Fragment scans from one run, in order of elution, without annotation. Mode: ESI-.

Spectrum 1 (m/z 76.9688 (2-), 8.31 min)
# Abundant [over 25%]
76.9689 94.9795
# Low abundance [up to 5%]
52.0104 57.6991 59.9661 83.2749

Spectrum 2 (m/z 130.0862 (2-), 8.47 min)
# Abundant [over 25%]
130.0862
# Less abundant [5 to 25%]
77.7111 77.7188 77.7314 77.7367 77.7554 77.7646 77.7698 93.4728 121.4095 121.4248 121.4492 121.4601 121.4749 121.4947 121.5046 121.5152 121.5247

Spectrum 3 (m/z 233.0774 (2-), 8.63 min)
# Abundant [over 25%]
143.0450
# Less abundant [5 to 25%]
77.7197 77.7336 77.7526 77.7638 87.0554 101.0342 115.0501 121.4253 121.4513 121.4682 121.4900 121.5010 121.5215 125.0343 212.6701 212.6915 214.9136

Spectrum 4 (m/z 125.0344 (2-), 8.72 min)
# Abundant [over 25%]
77.7103 77.7182 77.7235 77.7314 77.7360 77.7550 77.7603 77.7662 121.4299 121.4400 121.4445 121.4556 121.4714 121.4803 121.4919 121.5024 121.5108 121.5232

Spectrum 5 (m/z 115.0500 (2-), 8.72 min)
# Abundant [over 25%]
77.7096 77.7222 77.7292 77.7347 77.7479 77.7569 77.7663 93.4739 97.9297 121.4229 121.4326 121.4460 121.4569 121.4697 121.4822 121.5001 121.5188
# Less abundant [5 to 25%]
94.9191

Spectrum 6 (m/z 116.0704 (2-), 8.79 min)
# Abundant [over 25%]
77.7332 116.0706 121.4958
# Less abundant [5 to 25%]
77.7004 77.7232 77.7451 77.7531 77.7586 77.7667 77.7898 121.4062 121.4277 121.4480 121.4588 121.4697 121.4801 121.5131 121.5229

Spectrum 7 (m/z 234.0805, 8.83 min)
# Abundant [over 25%]
143.0456 144.0487
# Less abundant [5 to 25%]
150.1054 179.2049 189.7818 213.1076 216.0112

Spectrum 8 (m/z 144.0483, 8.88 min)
# Abundant [over 25%]
77.7208 77.7312 77.7549 77.7684 121.4297 121.4497 121.4705 121.4965 121.5221
# Less abundant [5 to 25%]
77.7102 77.7476 77.7597 77.7634 78.0871 116.0537 121.4090 121.4813 121.5053

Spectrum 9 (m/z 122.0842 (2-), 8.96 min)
# Abundant [over 25%]
77.7193 77.7316 77.7545 77.7652 122.0841
# Less abundant [5 to 25%]
51.5957 77.6985 77.7070 77.7757 77.7865 78.8883 97.8357 112.3821 116.3138

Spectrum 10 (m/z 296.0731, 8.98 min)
# Abundant [over 25%]
61.9872
# Less abundant [5 to 25%]
77.7205 77.7319 77.7525 77.7670 121.4261 121.4502 121.4720 121.4889 121.4999 121.5166
# Low abundance [up to 5%]
77.7087 77.7433 121.4035 121.4585 211.3771 211.4005

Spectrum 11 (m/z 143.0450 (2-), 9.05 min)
# Abundant [over 25%]
77.7221 77.7340 77.7546 84.0079 87.0551 115.0500 121.4332 121.4551 121.4963
# Less abundant [5 to 25%]
77.7106 77.7601 77.7690 97.0393 121.4789 121.5069 121.5245 125.0345 143.0452

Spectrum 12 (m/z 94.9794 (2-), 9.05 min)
# Abundant [over 25%]
76.9689 94.9794
# Low abundance [up to 5%]
77.7571

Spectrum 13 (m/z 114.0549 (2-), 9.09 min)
# Abundant [over 25%]
114.0548
# Less abundant [5 to 25%]
77.7204 77.7334 77.7528 77.7583 77.7692 121.4093 121.4507 121.4776 121.4979 121.5194
# Low abundance [up to 5%]
74.7182 77.7126 77.7252 77.7796 77.8016 121.4269 121.4355

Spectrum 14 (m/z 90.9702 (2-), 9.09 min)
# Abundant [over 25%]
74.9896 93.0002
# Less abundant [5 to 25%]
59.9661 75.9611 77.7212 77.7343 77.7526 77.7624 90.9702
# Low abundance [up to 5%]
77.7083 77.7131 77.7289 77.7426 77.7578 77.7681 77.7727 93.4810

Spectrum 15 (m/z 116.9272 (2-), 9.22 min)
# Abundant [over 25%]
99.9245 116.9272
# Less abundant [5 to 25%]
77.7345 77.7535 121.4564 121.4932
# Low abundance [up to 5%]
54.0030 77.6988 77.7043 77.7127 77.7211 77.7648 100.7750 121.4135 121.4305 121.4724 121.5038 121.5152

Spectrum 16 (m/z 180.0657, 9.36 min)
# Abundant [over 25%]
119.0490 163.0390 180.0658
# Less abundant [5 to 25%]
72.0079 93.0334
# Low abundance [up to 5%]
74.0236 106.0410 107.0488 136.0757 162.0550

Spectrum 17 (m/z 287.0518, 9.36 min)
# Abundant [over 25%]
111.0188
# Less abundant [5 to 25%]
215.1704
# Low abundance [up to 5%]
65.9292 89.9952

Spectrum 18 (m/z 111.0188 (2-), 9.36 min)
# Abundant [over 25%]
77.7114 77.7215 77.7310 77.7486 77.7533 77.7612 77.7657 111.0189 121.4258 121.4345 121.4543 121.4734 121.4880 121.4983 121.5121 121.5212
# Less abundant [5 to 25%]
77.7384 77.7736

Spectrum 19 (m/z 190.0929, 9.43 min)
# Abundant [over 25%]
127.0759 172.0692 190.0929
# Less abundant [5 to 25%]
75.0117 99.0536
# Low abundance [up to 5%]
113.0641 172.0271

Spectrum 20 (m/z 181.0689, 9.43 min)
# Abundant [over 25%]
120.0523 164.0423 181.0692
# Less abundant [5 to 25%]
72.0079 93.0334 94.0368 119.0491
# Low abundance [up to 5%]
73.0114 163.0392

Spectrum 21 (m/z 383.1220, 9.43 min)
# Abundant [over 25%]
180.0657 202.0475 383.1216
# Less abundant [5 to 25%]
119.0489 210.2436 210.2678 301.8071
# Low abundance [up to 5%]
132.9285

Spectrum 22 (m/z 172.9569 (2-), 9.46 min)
# Abundant [over 25%]
154.9463
# Less abundant [5 to 25%]
76.9688 121.4526 172.9571
# Low abundance [up to 5%]
77.7226 77.7327 77.7570 77.7608 77.7652 121.4326 121.4745 121.4897 121.5003

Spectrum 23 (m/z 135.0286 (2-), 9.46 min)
# Abundant [over 25%]
75.0076 77.7541 135.0289
# Less abundant [5 to 25%]
77.7103 77.7183 77.7235 77.7307 77.7397 77.7635 121.4062 121.4323 121.4461 121.4570 121.4723 121.4908 121.5023 121.5103 121.5221

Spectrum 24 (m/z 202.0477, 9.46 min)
# Abundant [over 25%]
107.0489 202.0478
# Less abundant [5 to 25%]
72.0078 100.0807 106.0407 108.0204 119.0486
# Low abundance [up to 5%]
82.9558 93.9703 120.0348 145.8499 147.0730 164.1824

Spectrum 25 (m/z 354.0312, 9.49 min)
# Abundant [over 25%]
180.0658
# Less abundant [5 to 25%]
60.9169 73.9636 172.9565 194.2133 294.7480

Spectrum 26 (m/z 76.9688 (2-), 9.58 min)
# Abundant [over 25%]
76.9689 94.9794
# Low abundance [up to 5%]
59.9661 74.7791 93.4732

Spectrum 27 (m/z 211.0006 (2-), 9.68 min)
# Abundant [over 25%]
78.9579 211.0007
# Less abundant [5 to 25%]
96.9684 120.9683
# Low abundance [up to 5%]
62.9629 77.7092 77.7239 77.7329 77.7382 77.7546 77.7601 77.7666 93.4747 121.4334 121.4509 121.4806 121.4940 121.5044

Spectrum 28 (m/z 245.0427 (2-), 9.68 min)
# Abundant [over 25%]
78.9578 152.9946 171.0056 245.0425
# Less abundant [5 to 25%]
77.7120 77.7229 77.7339 77.7493 77.7574 96.9678 121.4330 121.4547 121.4629 121.4739 121.4847 121.4987 212.3777 212.3985

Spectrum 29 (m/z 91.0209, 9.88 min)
# Abundant [over 25%]
74.9895
# Less abundant [5 to 25%]
59.9661 75.9610 77.7216 77.7324 77.7488 77.7572 77.7653 91.0207
# Low abundance [up to 5%]
77.7104 77.7376 77.7436 77.7617 77.7705 77.7796

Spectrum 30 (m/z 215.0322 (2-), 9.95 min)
# Abundant [over 25%]
59.0126 71.0127 77.7110 77.7199 77.7289 77.7343 77.7547 77.7672 89.0232 121.4317 121.4487 121.4676 121.4775 121.4898 121.5007 121.5135 121.5219 213.1936

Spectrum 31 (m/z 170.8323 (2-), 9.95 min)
# Abundant [over 25%]
170.8323
# Low abundance [up to 5%]
77.7224 77.7353 77.7536 77.7589 77.7690 121.4302 121.4542 121.4707 121.4813 121.5013 121.5212

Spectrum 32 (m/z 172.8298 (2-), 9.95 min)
# Abundant [over 25%]
172.8298
# Less abundant [5 to 25%]
154.9462
# Low abundance [up to 5%]
76.9687 77.7096 77.7232 77.7311 77.7360 77.7561 77.7619 77.7667 93.4761 121.4083 121.4254 121.4519 121.4688 121.4783 121.4995 121.5204

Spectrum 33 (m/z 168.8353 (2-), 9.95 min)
# Abundant [over 25%]
168.8353
# Low abundance [up to 5%]
71.0125 77.7206 77.7297 77.7346 77.7500 77.7546 77.7618 77.7661 77.7731 121.4269 121.4539 121.4708 121.4831 121.4847 121.4933 121.5047 121.5162

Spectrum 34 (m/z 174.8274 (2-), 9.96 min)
# Abundant [over 25%]
174.8274
# Less abundant [5 to 25%]
121.5011
# Low abundance [up to 5%]
77.7209 77.7304 77.7357 77.7520 77.7568 77.7637 77.7683 121.4121 121.4306 121.4489 121.4597 121.4769 121.4914 121.5145 121.5230 156.9433

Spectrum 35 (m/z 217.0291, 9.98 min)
# Abundant [over 25%]
59.0126 71.0123 80.9156 83.0016 102.0567 213.1306

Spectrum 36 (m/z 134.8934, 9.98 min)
# Abundant [over 25%]
134.8935
# Less abundant [5 to 25%]
99.9246
# Low abundance [up to 5%]
77.7199 77.7300 77.7355 77.7529 77.7580 77.7658 121.4271 121.4385 121.4466 121.4573 121.4668 121.4769 121.4840 121.4908 121.5014 121.5161

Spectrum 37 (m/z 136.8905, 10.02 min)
# Abundant [over 25%]
136.8905
# Less abundant [5 to 25%]
99.9246
# Low abundance [up to 5%]
93.1298 100.0760

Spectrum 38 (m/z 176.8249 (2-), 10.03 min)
# Abundant [over 25%]
176.8249
# Less abundant [5 to 25%]
77.7340 77.7582 77.7689 121.4336 121.4598 121.4753 121.4956
# Low abundance [up to 5%]
77.7126 77.7211 77.7263 77.7387 77.7523 77.7626 121.4069 121.4491 121.4844 121.5159

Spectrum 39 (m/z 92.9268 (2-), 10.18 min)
# Abundant [over 25%]
77.7206 77.7327 77.7550 92.9268
# Less abundant [5 to 25%]
74.9894 76.9866 77.7131 77.7381 77.7606 77.7700 77.7796 94.9972 97.0147 98.9369 98.9900

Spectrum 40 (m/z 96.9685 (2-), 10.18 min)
# Abundant [over 25%]
77.7224 77.7346 77.7562 77.7622 78.9581 78.9657
# Less abundant [5 to 25%]
77.7106 77.7299 77.7413 77.7474 77.7518 77.7708 84.4619

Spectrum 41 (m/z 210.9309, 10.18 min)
# Abundant [over 25%]
80.9532 94.9232 168.1493

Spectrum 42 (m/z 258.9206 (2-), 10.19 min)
# Abundant [over 25%]
214.9135 258.9209 276.9315
# Less abundant [5 to 25%]
77.7222 77.7308 77.7363 77.7526 77.7581 77.7644 77.7696 121.4348 121.4532 121.4705 121.4808 121.4937 121.5167 212.6960 240.9103

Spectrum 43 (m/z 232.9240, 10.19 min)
# Abundant [over 25%]
214.9133 232.9241
# Low abundance [up to 5%]
76.9686 154.0165

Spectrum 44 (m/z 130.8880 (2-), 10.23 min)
# Abundant [over 25%]
130.8880
# Less abundant [5 to 25%]
77.7209 77.7305 77.7533 77.7658 121.4563 121.4753 121.5005 121.5242
# Low abundance [up to 5%]
77.7112 77.7395 77.7588 121.4071 121.4272 121.4366 121.4452 121.5141 121.5648

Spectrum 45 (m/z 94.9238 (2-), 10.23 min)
# Abundant [over 25%]
76.9689
# Less abundant [5 to 25%]
94.9239

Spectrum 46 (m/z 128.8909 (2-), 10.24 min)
# Abundant [over 25%]
128.8909
# Less abundant [5 to 25%]
77.7222 77.7316 77.7533 77.7654 121.4525 121.4696 121.4934 121.5173
# Low abundance [up to 5%]
77.7078 77.7174 77.7266 77.7591 93.4786 121.4324 121.4797 121.5043 121.5084

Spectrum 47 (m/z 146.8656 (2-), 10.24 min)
# Abundant [over 25%]
146.8657
# Less abundant [5 to 25%]
77.7222 77.7318 77.7546 77.7672 121.4365 121.4547 121.4754 121.4988 121.5243
# Low abundance [up to 5%]
76.3310 77.7122 77.7602 77.7626 97.5348 121.4078 121.5151 126.3302

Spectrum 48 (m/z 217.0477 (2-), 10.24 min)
# Abundant [over 25%]
77.7099 77.7212 77.7322 77.7436 77.7509 77.7569 77.7649 121.4299 121.4522 121.4740 121.4885 121.4997 121.5153 181.0713 213.1162
# Less abundant [5 to 25%]
77.6986 77.7259 121.4082

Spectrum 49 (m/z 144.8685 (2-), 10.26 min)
# Abundant [over 25%]
144.8686
# Less abundant [5 to 25%]
77.7202 77.7326 77.7500 77.7566 77.7606 77.7665 121.4269 121.4371 121.4527 121.4776 121.4853 121.4966 121.5169
# Low abundance [up to 5%]
77.7076 77.7254 77.7377 121.4612

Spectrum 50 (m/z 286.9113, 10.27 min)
# Abundant [over 25%]
214.9127 232.9241
# Less abundant [5 to 25%]
138.8843 275.0714
# Low abundance [up to 5%]
84.0337 110.8429 272.7236

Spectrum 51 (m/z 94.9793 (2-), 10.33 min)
# Abundant [over 25%]
76.9688 94.9794
# Low abundance [up to 5%]
77.7334

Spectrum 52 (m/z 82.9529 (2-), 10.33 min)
# Abundant [over 25%]
82.9529
# Less abundant [5 to 25%]
66.9580
# Low abundance [up to 5%]
69.8059 77.7115 77.7248 77.7322 77.7376 77.7459 77.7561 77.7664 77.7939

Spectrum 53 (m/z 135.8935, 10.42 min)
# Abundant [over 25%]
135.8936
# Less abundant [5 to 25%]
77.7214 77.7343 77.7576 77.7676 100.9247 121.4334 121.4584 121.5034
# Low abundance [up to 5%]
77.7138 77.7268 77.7505 77.7620 121.4475 121.4736 121.4925 121.5121 121.5229

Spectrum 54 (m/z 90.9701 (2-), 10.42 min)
# Abundant [over 25%]
74.9896 90.9702 93.0002
# Less abundant [5 to 25%]
59.9661 75.9610 77.7103 77.7230 77.7299 77.7529
# Low abundance [up to 5%]
52.6200 77.7392 77.7583 77.7634 77.7682 77.7786 93.4745

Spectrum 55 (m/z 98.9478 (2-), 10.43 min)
# Abundant [over 25%]
98.9478
# Less abundant [5 to 25%]
77.7318 77.7548 77.7645 82.9529
# Low abundance [up to 5%]
54.3582 77.7119 77.7192 77.7245 77.7442 77.7697 77.7745 82.0228 107.3498 110.5190

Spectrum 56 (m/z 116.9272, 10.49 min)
# Abundant [over 25%]
99.9246 116.9272
# Low abundance [up to 5%]
77.9908 88.9862

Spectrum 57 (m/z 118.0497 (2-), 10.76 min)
# Abundant [over 25%]
72.0079 74.0235
# Less abundant [5 to 25%]
77.7347 77.7562 118.0497 121.4583 121.4995
# Low abundance [up to 5%]
77.7238 77.7653 77.7708 121.4356 121.4808 121.5159

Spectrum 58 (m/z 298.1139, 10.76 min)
# Abundant [over 25%]
118.0497
# Less abundant [5 to 25%]
74.0236 214.8668
# Low abundance [up to 5%]
72.0075 144.8129 229.9607

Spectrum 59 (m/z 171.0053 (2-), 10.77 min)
# Abundant [over 25%]
78.9579
# Less abundant [5 to 25%]
77.7564 96.9682 121.4567 121.4952 171.0065
# Low abundance [up to 5%]
77.7223 77.7362 77.7675 121.4294 121.4734 121.5174

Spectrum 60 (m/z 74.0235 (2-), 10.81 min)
# Abundant [over 25%]
74.0236
# Less abundant [5 to 25%]
77.7346 77.7554 77.7670
# Low abundance [up to 5%]
51.3314 53.7715 57.6673 62.1197 71.2081 77.7110 77.7174 77.7257 77.7393 77.7443 77.7487 77.7607 84.3237

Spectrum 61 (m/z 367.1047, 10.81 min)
# Abundant [over 25%]
367.1051
# Less abundant [5 to 25%]
85.0088 89.9126 113.0230 127.0188 187.0400 215.1575 215.1772 224.7595 247.0633 266.7581 307.0834

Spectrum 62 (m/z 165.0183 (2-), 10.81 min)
# Abundant [over 25%]
121.0282
# Less abundant [5 to 25%]
77.7368 77.7583 77.7676 121.4331 121.4559 121.4796 121.4978 165.0183
# Low abundance [up to 5%]
75.0073 77.7125 77.7247 77.7314 77.7438 77.7490 121.4704 121.5083 121.5261

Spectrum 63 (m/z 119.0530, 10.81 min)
# Abundant [over 25%]
72.0076 73.0108 74.0237 75.0268

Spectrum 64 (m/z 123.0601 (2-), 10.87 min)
# Abundant [over 25%]
75.0114 77.0274 77.7220 77.7302 77.7356 77.7556 77.7668 121.4331 121.4489 121.4758 121.4973 121.5206
# Less abundant [5 to 25%]
77.7444 77.7621 93.4790 121.4597 121.4892 123.0598

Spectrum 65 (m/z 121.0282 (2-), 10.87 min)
# Abundant [over 25%]
77.7204 77.7321 77.7372 77.7447 77.7538 77.7628 77.7686 121.0278
# Less abundant [5 to 25%]
52.3649 57.1814 57.2963 69.6002 72.8509 77.7080 93.4716

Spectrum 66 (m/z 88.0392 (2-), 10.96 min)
# Abundant [over 25%]
88.0392
# Less abundant [5 to 25%]
77.7162 77.7211 77.7288 77.7344 77.7486 77.7528 77.7583 77.7640 77.7685
# Low abundance [up to 5%]
51.4300 72.7262 77.6893 77.7078 77.7792 77.7911 94.1630 100.6363

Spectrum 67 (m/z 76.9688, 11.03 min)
# Abundant [over 25%]
76.9689
# Low abundance [up to 5%]
59.9661

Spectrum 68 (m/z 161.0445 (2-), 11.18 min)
# Abundant [over 25%]
57.0334 99.0440 121.4536 121.4968 161.0446
# Less abundant [5 to 25%]
59.0126 77.7232 77.7305 77.7396 77.7528 77.7626 77.7686 101.0231 121.4280 121.4387 121.4774 121.4855 121.5156

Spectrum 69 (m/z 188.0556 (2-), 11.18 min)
# Abundant [over 25%]
59.0126 102.0549 128.0340 144.0652 170.0448 188.0560
# Less abundant [5 to 25%]
77.7240 77.7360 77.7580 77.7675 100.0756 121.4357 121.4593 121.4725 121.4834 121.5021 121.5203 146.0450

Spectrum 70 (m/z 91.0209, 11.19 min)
# Abundant [over 25%]
74.9896
# Less abundant [5 to 25%]
59.9660 75.9610 77.7226 77.7338 77.7541 77.7683 91.0208
# Low abundance [up to 5%]
77.7037 77.7108 77.7155 77.7287 77.7595 77.7772

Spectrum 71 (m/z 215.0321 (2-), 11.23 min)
# Abundant [over 25%]
77.7117 77.7209 77.7262 77.7347 77.7558 77.7609 77.7672 77.7721 121.4374 121.4541 121.4723 121.4827 121.4944 121.5057 121.5181 121.5270 213.4364
# Less abundant [5 to 25%]
93.4734

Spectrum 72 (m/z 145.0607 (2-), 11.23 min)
# Abundant [over 25%]
77.7113 77.7211 77.7356 77.7501 77.7578 77.7621 77.7697 84.0444 121.4330 121.4506 121.4805 121.4887 121.4934 121.5043 121.5173 127.0498 128.0343 145.0608

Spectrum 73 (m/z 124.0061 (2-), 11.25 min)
# Abundant [over 25%]
79.9562 124.0061

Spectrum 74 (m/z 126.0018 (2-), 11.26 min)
# Abundant [over 25%]
81.9520 126.0018
# Less abundant [5 to 25%]
77.7223 77.7352 77.7589 77.7686 81.9602 121.4322 121.4576 121.4841 121.5035 121.5225
# Low abundance [up to 5%]
77.7013 77.7096 77.7493 77.7538 77.7752 121.4724

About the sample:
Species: Homo sapiens
Acquired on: Thermo Q Exactive HF hybrid Orbitrap
Study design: Pancreatic cancer cells were treated with the glutamine antagonist DON or vehicle to test how broad glutamine antagonism affects metabolism. Lipidomics of treated cells examined changes in membrane lipids.
Material: cultured PDAC cells
Treatment: DON (6-diazo-5-oxo-L-norleucine)
This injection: chromatography: HILIC; WatersTM CSH-C18 (2.1 x100 mm, 1.7 μm)
Study: Targeting Pancreatic Cancer Metabolic Dependencies through Glutamine Antagonism (Lipidomics-human)
